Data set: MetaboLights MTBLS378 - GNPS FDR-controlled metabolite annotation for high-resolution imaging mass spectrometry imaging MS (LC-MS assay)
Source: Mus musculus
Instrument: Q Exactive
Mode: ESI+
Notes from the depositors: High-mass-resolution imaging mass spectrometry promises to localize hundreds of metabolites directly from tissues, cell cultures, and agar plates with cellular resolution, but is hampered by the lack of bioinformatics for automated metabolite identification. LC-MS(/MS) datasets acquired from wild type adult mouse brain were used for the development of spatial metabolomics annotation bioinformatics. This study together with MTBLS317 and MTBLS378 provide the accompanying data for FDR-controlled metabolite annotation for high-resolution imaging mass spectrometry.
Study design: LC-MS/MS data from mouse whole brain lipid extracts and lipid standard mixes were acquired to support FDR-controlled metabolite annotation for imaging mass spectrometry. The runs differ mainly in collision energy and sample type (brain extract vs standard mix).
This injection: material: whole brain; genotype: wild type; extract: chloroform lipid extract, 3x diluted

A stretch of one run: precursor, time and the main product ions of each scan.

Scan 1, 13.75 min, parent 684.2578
# m/z	intensity
72.8779	32
74.0972	999
164.0384	36
315.7943	40
429.0901	45
461.6624	46
616.2988	43

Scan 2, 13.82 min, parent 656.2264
# m/z	intensity
53.0817	22
63.9075	21
79.1149	20
100.0908	20
106.9790	21
223.0632	40
245.1255	25
282.7367	22
371.1030	287
445.1209	43
539.2370	26
593.1617	32
639.3077	102
656.2263	999

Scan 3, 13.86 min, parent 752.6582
# m/z	intensity
100.0538	54
184.0742	115
220.9923	61
249.2599	60
273.9337	63
294.3160	108
723.6008	77
734.6434	364
752.6559	999

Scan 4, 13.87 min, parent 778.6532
# m/z	intensity
124.8522	40
148.1447	28
174.0732	38
183.8351	36
184.0736	175
307.0804	35
412.3594	69
483.5564	42
723.4844	40
733.5874	65
778.6564	999

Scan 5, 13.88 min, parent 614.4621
# m/z	intensity
54.9229	192
159.0137	195
163.0073	201
168.1367	203
327.1460	268
347.0980	232
411.2836	267
439.2699	999

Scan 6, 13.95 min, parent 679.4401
# m/z	intensity
71.0526	132
71.0569	281
75.9341	30
103.0708	29
120.9586	23
170.7997	29
215.7814	28
299.9117	29
306.6964	30
355.3275	33
421.9569	27
436.8686	32
451.2552	28
679.4384	999

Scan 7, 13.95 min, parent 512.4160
# m/z	intensity
122.0117	39
292.8911	44
327.2019	160
335.1796	43
494.2569	49
495.3892	163
512.4169	999

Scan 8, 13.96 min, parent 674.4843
# m/z	intensity
71.0849	184
71.0889	999
137.1218	76
184.0733	89
227.1281	110
298.9735	88
383.2081	309
384.2095	416
401.2165	299
402.2201	447
470.3558	107
484.3712	310
541.5629	79
640.4529	695
641.2183	89
658.4588	404

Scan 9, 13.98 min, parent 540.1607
# m/z	intensity
56.0763	77
189.1068	88
190.0704	93
227.1924	91
254.2080	85
327.2008	92
398.3355	130
399.3383	420
415.0387	354
415.7716	98
433.0819	108
489.0934	736
503.1055	164
505.1231	999
540.1576	98

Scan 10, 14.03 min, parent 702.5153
# m/z	intensity
55.9464	26
72.0643	108
101.0259	32
184.0745	29
191.0314	30
210.9628	31
316.0313	37
420.3162	35
604.5425	273
702.5196	999

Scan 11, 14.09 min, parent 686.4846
# m/z	intensity
71.0384	139
71.0418	999
125.0908	64
259.0943	74
325.1648	664
437.2899	415
451.5103	79
497.3104	649
516.9381	92
584.6107	85
609.4354	461

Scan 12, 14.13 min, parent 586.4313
# m/z	intensity
53.0601	32
74.0301	39
253.0710	335
271.0804	60
309.1346	60
327.1439	317
383.2067	213
397.2581	73
439.2691	999
495.3333	438
551.3983	76
569.4041	757

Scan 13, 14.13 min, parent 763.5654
# m/z	intensity
144.1487	147
184.0737	252
381.2986	999
407.2962	303
642.5953	227
653.7950	212
723.6343	340
747.5903	809

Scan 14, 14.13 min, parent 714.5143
# m/z	intensity
135.9855	69
154.9344	63
225.8478	67
333.0271	75
373.1425	83
464.7438	93
527.9114	70
679.5881	676
679.6957	94
714.5116	999

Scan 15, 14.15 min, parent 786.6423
# m/z	intensity
184.0733	25
359.3149	28
385.3164	222
402.3395	253
751.6084	999
768.6282	26
786.6436	121

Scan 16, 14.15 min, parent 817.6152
# m/z	intensity
184.0725	117
224.2773	18
239.0288	18
407.2982	88
433.3121	24
433.7108	16
682.6908	15
723.6213	27
799.5663	62
817.6116	999

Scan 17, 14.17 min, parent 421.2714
# m/z	intensity
71.0238	999
155.0102	221
173.7861	75
267.0511	75
397.3483	92
417.2880	80
421.2727	132

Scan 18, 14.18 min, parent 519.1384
# m/z	intensity
239.0958	64
281.0513	132
297.0817	48
299.0619	999
359.0294	63
415.0362	117
503.1075	657
519.1401	425

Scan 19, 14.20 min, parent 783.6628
# m/z	intensity
59.0613	999
64.0839	51
89.0879	56
149.0683	72
184.0742	329
250.9875	68
297.8675	66
334.0112	58
464.3187	75
536.9632	75
723.5499	94

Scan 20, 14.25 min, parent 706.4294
# m/z	intensity
184.0732	333
208.1882	40
269.9933	45
306.8514	42
330.0765	45
355.1531	45
672.4235	65
688.4195	381
706.4279	999

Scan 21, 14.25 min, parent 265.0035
# m/z	intensity
80.0335	26
241.9885	47
256.0032	742
265.0037	999

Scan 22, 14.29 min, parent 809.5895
# m/z	intensity
184.0745	282
229.0724	62
348.0450	69
633.0973	69
673.2393	71
680.3290	71
705.7365	59
809.5906	999

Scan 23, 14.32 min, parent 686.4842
# m/z	intensity
218.1223	48
225.7557	46
283.0211	47
325.1650	999
437.2908	284
497.3128	357
551.7260	44
572.5538	55
609.4394	633

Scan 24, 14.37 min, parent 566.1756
# m/z	intensity
145.0513	376
359.9808	328
523.8719	695
534.0939	391
566.1791	999

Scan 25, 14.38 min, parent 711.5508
# m/z	intensity
231.7640	51
319.0644	59
386.4575	55
711.5541	999

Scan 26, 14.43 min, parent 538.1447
# m/z	intensity
223.0639	999
281.0511	110
297.0829	247
299.0620	719
503.1097	78
521.1194	309

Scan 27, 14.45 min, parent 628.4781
# m/z	intensity
117.0531	13
223.0637	17
257.9608	17
322.7963	16
343.3547	15
371.1032	116
384.4408	17
411.2741	108
429.0988	19
547.7502	16
583.4214	25
628.4803	999

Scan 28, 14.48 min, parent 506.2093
# m/z	intensity
264.2682	62
362.2467	22
390.3723	59
408.3836	302
488.3502	999
506.2097	278

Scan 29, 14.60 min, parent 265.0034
# m/z	intensity
59.9873	20
76.0209	22
118.9145	22
122.1184	22
223.9786	38
241.9887	41
256.0030	717
265.0036	999

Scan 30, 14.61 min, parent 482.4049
# m/z	intensity
52.9885	51
62.0248	72
71.0589	999
88.0828	61
120.9651	53
158.8200	64
255.8520	88
283.1747	86
482.4029	147

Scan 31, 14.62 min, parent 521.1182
# m/z	intensity
223.0638	999
281.0510	104
297.0826	275
299.0618	627
489.0543	32
503.1075	252
521.1186	217

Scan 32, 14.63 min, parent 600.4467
# m/z	intensity
71.0307	204
71.0350	43
225.0766	23
281.1379	129
299.1492	70
411.2744	999
514.4802	22
523.3997	968
583.4215	155

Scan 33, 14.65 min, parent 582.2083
# m/z	intensity
251.0973	52
299.0626	90
371.1014	450
446.6921	60
503.1062	242
505.1102	72
519.1391	999

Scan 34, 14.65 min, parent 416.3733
# m/z	intensity
71.0300	153
71.0340	999
170.1577	73
238.1615	71
391.9372	68

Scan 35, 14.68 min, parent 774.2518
# m/z	intensity
90.0921	51
190.8230	32
209.1600	31
371.1019	278
448.4829	35
532.0579	42
622.4987	37
628.1299	39
666.3191	39
708.4619	224
716.1713	40
723.5396	55
774.2552	999

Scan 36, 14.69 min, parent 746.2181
# m/z	intensity
59.0612	42
60.0816	35
71.9365	119
111.9931	22
152.1507	22
184.0732	24
223.0637	85
262.1066	22
323.0798	84
341.0886	185
371.1014	999
372.1016	40
397.0972	119
415.1075	80
445.1189	272
446.1244	24
566.4021	28
723.4439	28
746.2173	117

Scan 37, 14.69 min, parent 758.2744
# m/z	intensity
52.9407	22
74.0972	999
104.8796	23
140.8856	27
275.7351	31
474.7547	33
723.6435	48

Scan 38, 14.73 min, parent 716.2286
# m/z	intensity
51.9183	24
64.9449	19
297.0837	39
303.2841	28
355.0699	41
371.1027	255
429.0902	99
431.0903	92
437.0913	31
445.1226	178
510.8111	34
519.1412	36
716.2291	999

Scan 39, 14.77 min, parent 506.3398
# m/z	intensity
175.8730	56
203.0191	48
266.1595	55
287.8573	58
390.3719	66
408.3850	282
419.7437	59
488.3509	999
489.3123	308

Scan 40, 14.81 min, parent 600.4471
# m/z	intensity
225.0775	82
281.1393	68
299.1491	112
337.2003	20
411.2743	899
467.3345	111
523.4000	999
583.4270	166
